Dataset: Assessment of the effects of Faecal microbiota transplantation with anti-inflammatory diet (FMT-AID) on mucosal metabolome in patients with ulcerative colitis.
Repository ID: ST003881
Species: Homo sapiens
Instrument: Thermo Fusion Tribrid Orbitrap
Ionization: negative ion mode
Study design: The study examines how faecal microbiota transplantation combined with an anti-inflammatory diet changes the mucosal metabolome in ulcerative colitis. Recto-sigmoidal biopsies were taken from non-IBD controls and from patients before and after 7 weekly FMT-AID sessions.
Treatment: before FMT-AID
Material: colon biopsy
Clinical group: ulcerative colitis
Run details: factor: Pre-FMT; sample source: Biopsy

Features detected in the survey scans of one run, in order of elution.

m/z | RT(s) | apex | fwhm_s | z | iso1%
213.9151 | 761 | 1.8e4 | 60 | - | -
271.8350 | 761 | 7.6e3 | 21 | - | -
168.0302 | 761 | 7.0e3 | 25 | - | -
215.8685 | 763 | 6.4e4 | 55 | - | -
257.8193 | 763 | 5.8e4 | 48 | - | -
205.8397 | 763 | 4.2e4 | 48 | - | -
167.8366 | 763 | 4.0e4 | 41 | - | -
169.8335 | 763 | 3.5e4 | 39 | - | -
259.8163 | 763 | 2.0e4 | 44 | - | -
281.8636 | 763 | 1.2e4 | 60 | - | -
342.0597 | 763 | 8.6e3 | 27 | - | -
269.8380 | 763 | 8.4e3 | 23 | - | -
229.0120 | 763 | 8.2e3 | 53 | - | -
137.8989 | 763 | 7.7e3 | 48 | - | -
217.8656 | 765 | 4.1e4 | 59 | - | -
91.0129 | 765 | 4.0e4 | 7 | - | -
221.8425 | 765 | 4.0e4 | 60 | - | -
134.8659 | 765 | 3.2e4 | 55 | - | -
315.8335 | 765 | 3.1e4 | 62 | - | -
162.8390 | 765 | 3.1e4 | 60 | - | -
119.9074 | 765 | 3.0e4 | 71 | - | -
135.8947 | 765 | 1.4e4 | 64 | - | -
187.8738 | 765 | 1.3e4 | 41 | - | -
89.0259 | 765 | 1.3e4 | 18 | - | -
195.8109 | 765 | 1.0e4 | 30 | - | -
146.9829 | 765 | 1.0e4 | 73 | - | -
121.9045 | 765 | 9.7e3 | 75 | - | -
174.9605 | 765 | 9.2e3 | 32 | - | -
667.0926 | 765 | 8.9e3 | 70 | - | -
281.8545 | 765 | 8.7e3 | 53 | - | -
361.8724 | 765 | 7.5e3 | 57 | - | -
157.8629 | 765 | 6.8e3 | 16 | - | -
219.8454 | 766 | 6.2e4 | 57 | - | -
317.8305 | 766 | 2.3e4 | 52 | - | -
209.8338 | 766 | 1.7e4 | 48 | - | -
155.8655 | 766 | 1.1e4 | 46 | - | -
223.8396 | 766 | 1.1e4 | 32 | - | -
343.8673 | 766 | 1.1e4 | 61 | - | -
223.9511 | 766 | 8.7e3 | 11 | - | -
213.8799 | 766 | 8.4e3 | 44 | - | -
255.8222 | 768 | 5.8e4 | 48 | - | -
174.8871 | 768 | 2.1e4 | 66 | - | -
316.5318 | 768 | 1.4e4 | 46 | - | -
627.1228 | 768 | 1.3e4 | 57 | - | -
219.8627 | 768 | 7.8e3 | 36 | - | -
153.8685 | 770 | 1.6e4 | 48 | - | -
171.8319 | 770 | 1.2e4 | 28 | - | -
164.8361 | 770 | 1.1e4 | 59 | - | -
231.8806 | 770 | 8.7e3 | 43 | - | -
223.8489 | 770 | 8.1e3 | 37 | - | -
207.8368 | 772 | 4.4e4 | 50 | - | -
136.8916 | 772 | 3.3e4 | 68 | - | -
125.8730 | 772 | 1.7e4 | 57 | - | -
126.8809 | 772 | 8.5e3 | 57 | - | -
304.5262 | 772 | 8.2e3 | 20 | - | -
105.0188 | 772 | 7.4e3 | 25 | - | -
199.8050 | 772 | 7.3e3 | 23 | - | -
375.8443 | 772 | 7.2e3 | 46 | - | -
185.8750 | 774 | 1.3e4 | 52 | - | -
197.8080 | 774 | 1.2e4 | 41 | - | -
587.0301 | 774 | 6.6e3 | 41 | - | -
628.0564 | 775 | 7.3e3 | 43 | - | -
154.9281 | 775 | 6.5e3 | 16 | - | -
189.8707 | 777 | 9.7e3 | 48 | - | -
393.8498 | 777 | 9.0e3 | 71 | - | -
173.1183 | 777 | 8.1e3 | 32 | - | -
221.0819 | 777 | 6.9e3 | 18 | - | -
628.0705 | 779 | 1.1e4 | 61 | - | -
489.5715 | 779 | 9.1e3 | 45 | - | -
205.0871 | 779 | 6.1e3 | 43 | - | -
227.1290 | 781 | 7.4e3 | 7 | - | -
137.0355 | 782 | 8.0e3 | 18 | - | -
221.8518 | 782 | 7.9e3 | 36 | - | -
233.8777 | 782 | 7.1e3 | 18 | - | -
273.0019 | 784 | 7.4e3 | 16 | - | -
154.9749 | 786 | 1.4e4 | 32 | - | -
174.9263 | 786 | 6.2e3 | 18 | - | -
90.9946 | 788 | 2.5e4 | 22 | - | -
170.9442 | 788 | 9.9e3 | 22 | - | -
176.0352 | 788 | 7.7e3 | 21 | - | -
88.0119 | 788 | 6.2e3 | 20 | - | -
89.0333 | 790 | 1.4e4 | 61 | - | -
171.8320 | 790 | 9.4e3 | 12 | - | -
225.1133 | 790 | 7.8e3 | 18 | - | -
283.9028 | 790 | 6.1e3 | 25 | - | -
136.8629 | 791 | 1.5e4 | 9 | - | -
187.8737 | 791 | 1.1e4 | 13 | - | -
154.9750 | 793 | 1.8e4 | 30 | - | -
330.8994 | 793 | 7.4e3 | 48 | - | -
204.9567 | 793 | 6.0e3 | 16 | - | -
173.5396 | 795 | 8.7e3 | 21 | - | -
137.0355 | 798 | 6.7e3 | 22 | - | -
248.9096 | 798 | 6.3e3 | 36 | - | -
195.0510 | 798 | 6.1e3 | 34 | - | -
146.9232 | 800 | 2.9e4 | 13 | - | -
478.0579 | 800 | 9.1e3 | 23 | - | -
112.9880 | 804 | 1.1e4 | 9 | - | -
174.9263 | 804 | 6.6e3 | 32 | - | -
96.9613 | 806 | 6.9e3 | 20 | - | -
272.9674 | 806 | 6.4e3 | 32 | - | -
